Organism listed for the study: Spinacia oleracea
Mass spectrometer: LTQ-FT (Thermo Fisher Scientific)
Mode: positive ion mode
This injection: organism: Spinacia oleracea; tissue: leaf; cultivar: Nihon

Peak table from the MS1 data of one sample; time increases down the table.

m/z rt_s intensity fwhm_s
522.249 1377 9.3e3 13
935.957 1379 1.2e4 9
266.233 1379 8.8e3 17
699.178 1381 1.5e4 8
695.294 1381 8.8e3 8
709.273 1381 8.4e3 8
552.856 1383 1.6e4 20
502.599 1383 1.1e4 18
700.950 1385 2.3e4 8
614.278 1385 2.1e4 16
650.267 1385 2.0e4 8
633.241 1385 1.6e4 18
614.287 1385 1.6e4 20
425.276 1385 1.1e4 16
425.281 1385 1.0e4 12
394.906 1387 1.4e4 10
266.233 1387 8.9e3 12
309.998 1387 7.9e3 29
394.893 1389 1.5e4 22
502.590 1389 1.5e4 26
649.236 1389 1.2e4 14
1441.496 1389 1.1e4 10
378.030 1389 7.8e3 28
552.843 1391 2.1e4 20
460.707 1391 1.3e4 39
855.198 1391 1.2e4 8
368.567 1391 9.3e3 31
308.001 1393 1.0e4 31
519.208 1395 1.6e4 12
1279.563 1395 1.4e4 10
855.332 1395 1.3e4 10
350.117 1397 2.4e4 86
694.163 1399 1.3e4 22
1299.584 1401 2.7e4 9
614.291 1401 2.6e4 13
789.798 1401 1.9e4 11
502.605 1401 1.5e4 19
665.391 1401 9.3e3 11
266.233 1401 7.6e3 11
1281.503 1404 2.9e4 11
624.230 1404 2.9e4 11
1216.560 1404 2.2e4 9
973.468 1404 2.2e4 11
394.887 1404 1.5e4 17
249.206 1404 8.2e3 20
1166.562 1406 2.1e4 6
1003.478 1406 2.1e4 9
614.266 1406 2.0e4 30
789.762 1406 2.0e4 13
1382.038 1406 1.6e4 17
921.384 1406 1.4e4 27
502.583 1406 1.4e4 20
677.355 1406 1.3e4 13
425.263 1406 1.3e4 21
1043.993 1410 1.1e4 8
1075.432 1410 1.1e4 8
591.209 1412 1.9e4 8
691.057 1412 1.9e4 18
626.246 1414 1.6e4 9
708.362 1414 1.4e4 9
853.315 1414 1.3e4 7
469.354 1414 1.2e4 11
639.241 1414 1.0e4 7
460.713 1414 8.7e3 14
541.282 1416 1.3e4 51
839.372 1416 1.2e4 11
415.216 1417 1.0e4 9
761.193 1417 8.8e3 9
693.278 1419 1.1e4 9
394.887 1421 1.5e4 14
460.699 1421 1.3e4 23
469.355 1421 1.2e4 14
368.561 1421 1.0e4 16
785.382 1421 8.0e3 11
691.049 1423 2.5e4 72
654.351 1423 1.6e4 7
1124.686 1423 1.4e4 42
827.408 1425 2.9e4 7
1119.526 1425 2.1e4 7
634.300 1425 8.5e3 7
269.139 1426 2.5e4 9
1039.469 1426 1.1e4 12
609.231 1426 9.8e3 7
1382.042 1428 1.5e4 12
677.283 1428 1.3e4 11
381.036 1428 1.1e4 70
862.381 1428 1.1e4 11
770.266 1428 8.7e3 7
378.030 1428 8.4e3 57
851.300 1428 7.6e3 9
1123.683 1430 2.7e4 42
788.278 1430 2.1e4 9
1155.285 1430 1.6e4 10
903.388 1430 1.5e4 7
309.998 1430 1.1e4 45
521.093 1432 2.3e4 7
1091.530 1432 1.8e4 7
502.595 1432 1.5e4 41
665.391 1432 1.2e4 7
368.572 1432 9.5e3 42
855.330 1432 7.3e3 5
455.192 1433 2.7e4 9
691.062 1433 2.6e4 34
614.280 1433 2.5e4 34
789.781 1433 2.3e4 34
552.853 1433 2.0e4 34
695.365 1433 1.9e4 9
921.407 1433 1.6e4 34
394.900 1433 1.6e4 27
803.205 1433 1.5e4 9
460.712 1433 1.4e4 39
425.271 1433 1.4e4 33
308.001 1433 1.3e4 19
519.332 1433 1.2e4 9
780.321 1433 1.1e4 10
598.216 1435 2.7e4 7
614.273 1435 2.5e4 10
955.459 1435 2.4e4 9
789.769 1435 2.1e4 68
425.267 1435 1.6e4 28
640.209 1435 1.6e4 9
460.707 1435 1.5e4 10
1382.067 1435 1.5e4 81
368.567 1435 9.5e3 44
1105.666 1437 1.6e4 25
841.424 1437 1.0e4 9
382.030 1437 8.5e3 24
236.184 1440 2.1e4 9
394.908 1440 8.8e3 17
940.423 1442 1.7e4 6
950.446 1442 1.5e4 14
889.343 1442 1.3e4 9
839.337 1442 1.1e4 9
309.998 1442 1.1e4 44
308.001 1442 9.5e3 12
479.119 1444 2.6e4 10
350.118 1444 2.4e4 29
771.164 1446 1.3e4 8
1139.656 1446 1.2e4 42
469.355 1448 1.2e4 22
266.233 1448 7.6e3 46
552.843 1450 1.5e4 14
622.215 1452 2.4e4 10
1083.361 1452 2.3e4 8
1455.511 1452 1.4e4 8
1233.533 1452 1.4e4 14
614.293 1452 1.3e4 10
696.298 1452 8.8e3 16
502.601 1452 8.7e3 32
869.215 1452 8.5e3 12
614.268 1454 1.7e4 14
394.896 1454 1.5e4 39
425.275 1454 1.3e4 32
495.114 1454 1.0e4 14
610.213 1454 7.6e3 34
347.077 1456 1.3e4 12
541.282 1458 1.3e4 41
308.001 1458 1.0e4 22
1105.682 1462 1.1e4 23
1323.590 1462 9.8e3 14
425.279 1462 9.4e3 18
788.278 1464 1.8e4 8
653.636 1468 1.7e4 8
1121.541 1468 1.2e4 8
1149.485 1468 1.2e4 23
766.323 1468 9.8e3 10
394.886 1468 8.4e3 24
614.251 1470 2.0e4 6
495.186 1470 1.5e4 6
366.176 1470 1.5e4 10
704.241 1470 1.3e4 8
425.255 1470 1.2e4 8
394.880 1470 1.2e4 8
460.691 1470 1.1e4 6
502.572 1470 1.1e4 8
980.953 1470 1.0e4 18
331.139 1470 1.0e4 8
865.143 1470 7.8e3 15
689.185 1470 7.6e3 26
1317.515 1472 1.1e4 19
266.233 1472 8.1e3 40
339.072 1474 2.1e4 21
1069.118 1474 1.1e4 21
356.098 1476 7.8e3 25
731.056 1478 9.6e3 23
694.142 1478 8.8e3 15
631.146 1480 1.8e4 9
1285.411 1480 1.2e4 21
552.823 1480 1.2e4 8
502.568 1480 8.6e3 20
1407.186 1480 8.1e3 15
715.093 1480 7.8e3 19
688.182 1482 1.9e4 25
595.131 1482 1.5e4 8
719.105 1482 1.0e4 23
699.118 1482 8.7e3 19
1026.248 1482 7.5e3 15
817.220 1484 2.4e4 10
236.184 1484 1.9e4 8
1148.482 1484 1.8e4 17
1318.017 1484 1.1e4 23
521.094 1484 8.7e3 8
1149.984 1484 8.0e3 25
378.030 1484 7.7e3 34
653.301 1486 1.4e4 16
308.001 1486 1.2e4 41
766.324 1486 8.2e3 15
1251.569 1488 2.1e4 8
789.738 1488 1.1e4 21
812.421 1488 9.6e3 12
381.036 1488 8.8e3 24
350.117 1490 2.0e4 20
1120.733 1490 1.0e4 15
611.364 1490 8.0e3 10
610.213 1490 7.4e3 12
818.289 1492 1.7e4 9
1123.682 1492 1.6e4 18
755.335 1492 1.2e4 7
825.393 1492 8.9e3 14
455.353 1494 2.7e4 7
1075.533 1494 1.9e4 7
1149.500 1494 1.7e4 10
469.354 1494 8.5e3 7
612.210 1494 7.9e3 9
350.117 1495 2.2e4 11
309.998 1495 1.0e4 21
541.282 1495 9.9e3 20
1139.655 1495 8.2e3 10
1071.467 1498 1.6e4 23
394.894 1500 2.6e4 16
502.587 1500 2.4e4 13
1062.240 1500 2.1e4 16
460.708 1500 2.0e4 21
1132.391 1500 1.9e4 23
368.569 1500 1.8e4 11
249.206 1500 1.2e4 47
394.901 1500 1.1e4 11
266.233 1500 9.9e3 23
378.030 1500 9.0e3 20
552.827 1502 2.8e4 8
425.250 1502 1.5e4 15
523.070 1502 7.6e3 10
359.758 1502 7.4e3 21
1382.058 1503 2.8e4 23
1105.658 1503 2.7e4 23
425.270 1503 2.4e4 11
347.077 1503 2.3e4 11
394.889 1503 1.7e4 24
552.864 1503 1.3e4 10
614.297 1503 1.2e4 11
460.719 1503 1.2e4 13
368.576 1503 1.2e4 13
539.568 1503 1.0e4 21
327.708 1503 8.9e3 10
269.797 1503 8.9e3 20
269.813 1503 8.6e3 11
223.478 1503 7.4e3 15
269.806 1503 7.4e3 24
215.326 1503 7.2e3 18
502.574 1505 2.5e4 8
1105.633 1505 2.4e4 10
921.368 1505 2.4e4 21
394.885 1505 2.1e4 15
425.256 1505 2.1e4 18
460.694 1505 2.0e4 11
595.131 1505 1.7e4 6
368.558 1505 1.3e4 20
691.023 1505 1.1e4 13
614.239 1505 1.0e4 11
523.073 1505 8.3e3 8
502.565 1505 8.2e3 13
921.344 1505 7.9e3 16
921.390 1507 2.4e4 29
502.579 1507 2.1e4 10
425.262 1507 2.0e4 13
460.700 1507 1.8e4 20
359.725 1507 7.9e3 15
368.562 1508 1.3e4 18
891.186 1508 1.2e4 7
381.036 1508 9.2e3 10
325.200 1508 9.0e3 28
1047.377 1510 2.8e4 10
1072.471 1510 9.4e3 26
249.206 1510 9.3e3 13
588.260 1512 2.7e4 7
567.136 1512 2.5e4 8
1071.967 1512 1.7e4 23
425.265 1513 1.6e4 18
994.455 1513 1.1e4 8
308.001 1513 1.1e4 33
381.036 1515 9.0e3 14
350.117 1517 2.2e4 13
812.415 1517 7.4e3 19
1119.526 1518 1.6e4 8
1105.546 1518 1.4e4 5
649.235 1520 1.6e4 8
249.206 1520 8.6e3 26
350.117 1521 2.6e4 35
678.287 1521 9.9e3 16
693.278 1521 9.8e3 13
787.210 1521 7.2e3 6
669.168 1523 1.9e4 8
818.288 1523 1.7e4 8
551.353 1524 1.1e4 14
1139.658 1524 8.8e3 39
726.422 1526 1.0e4 8
790.560 1526 9.0e3 12
762.348 1526 8.1e3 6
451.164 1527 2.7e4 9
692.367 1529 2.2e4 8
755.335 1530 2.1e4 8
469.354 1530 1.3e4 39
696.324 1530 7.9e3 9
679.801 1532 2.6e4 6
614.268 1532 2.3e4 9
789.766 1532 1.9e4 11
921.383 1532 1.6e4 8
1105.656 1532 1.3e4 8
1149.566 1532 1.3e4 8
394.889 1532 1.1e4 22
612.210 1532 8.5e3 39
695.294 1533 2.7e4 14
509.130 1533 2.1e4 8
388.211 1533 1.4e4 6
1287.576 1533 1.4e4 8
701.282 1533 9.8e3 6
266.233 1533 9.0e3 39
691.024 1535 2.2e4 17
789.738 1535 1.7e4 26
609.266 1535 1.4e4 41
381.036 1535 9.2e3 12
1120.733 1537 1.4e4 44
1140.661 1537 7.5e3 20
611.289 1538 1.9e4 48
541.282 1538 1.5e4 48
614.232 1540 1.3e4 34
309.998 1540 1.1e4 11
691.008 1540 1.1e4 26
809.398 1541 1.7e4 16
690.996 1543 1.9e4 8
552.799 1543 1.6e4 8
771.403 1543 1.4e4 11
1381.950 1543 1.1e4 8
460.671 1543 1.0e4 17
1105.579 1543 1.0e4 6
1115.392 1544 1.2e4 9
1063.469 1544 1.1e4 6
763.283 1544 9.6e3 8
1029.217 1544 8.6e3 8
823.377 1546 2.2e4 11
382.030 1546 7.7e3 43
308.001 1548 1.3e4 49
1043.234 1549 2.6e4 6
812.424 1549 8.0e3 10
1078.475 1551 1.9e4 17
394.887 1551 1.0e4 12
610.213 1551 9.0e3 142
789.751 1552 2.4e4 9
394.881 1552 2.0e4 12
1059.227 1552 1.2e4 9
886.236 1552 1.2e4 10
368.555 1552 9.9e3 15
359.741 1552 8.6e3 17
541.614 1552 8.5e3 36
1347.540 1552 7.5e3 11
460.693 1554 2.0e4 10
1073.141 1554 1.4e4 9
381.036 1554 1.1e4 21
1347.039 1554 9.4e3 11
361.092 1556 2.9e4 9
394.894 1556 2.8e4 9
502.588 1556 2.7e4 12
425.268 1556 2.5e4 9
460.708 1556 2.4e4 9
1090.270 1556 2.2e4 12
538.102 1556 8.5e3 16
1105.699 1558 2.4e4 21
394.908 1558 2.0e4 10
309.998 1558 1.6e4 15
327.693 1558 8.3e3 11
1079.977 1558 8.1e3 14
539.609 1558 7.4e3 29
1079.479 1560 1.6e4 19
400.211 1560 1.6e4 5
378.030 1560 9.1e3 35
588.260 1561 1.4e4 14
691.066 1563 2.6e4 9
614.282 1563 2.5e4 10
502.599 1563 1.6e4 14
1213.402 1563 1.6e4 7
921.411 1563 1.5e4 21
1382.089 1563 1.3e4 17
368.574 1563 1.0e4 9
809.397 1565 1.6e4 22
236.184 1568 2.2e4 19
552.824 1568 1.1e4 10
818.412 1568 8.2e3 26
469.354 1570 1.6e4 51
616.291 1570 8.0e3 7
691.038 1572 2.1e4 17
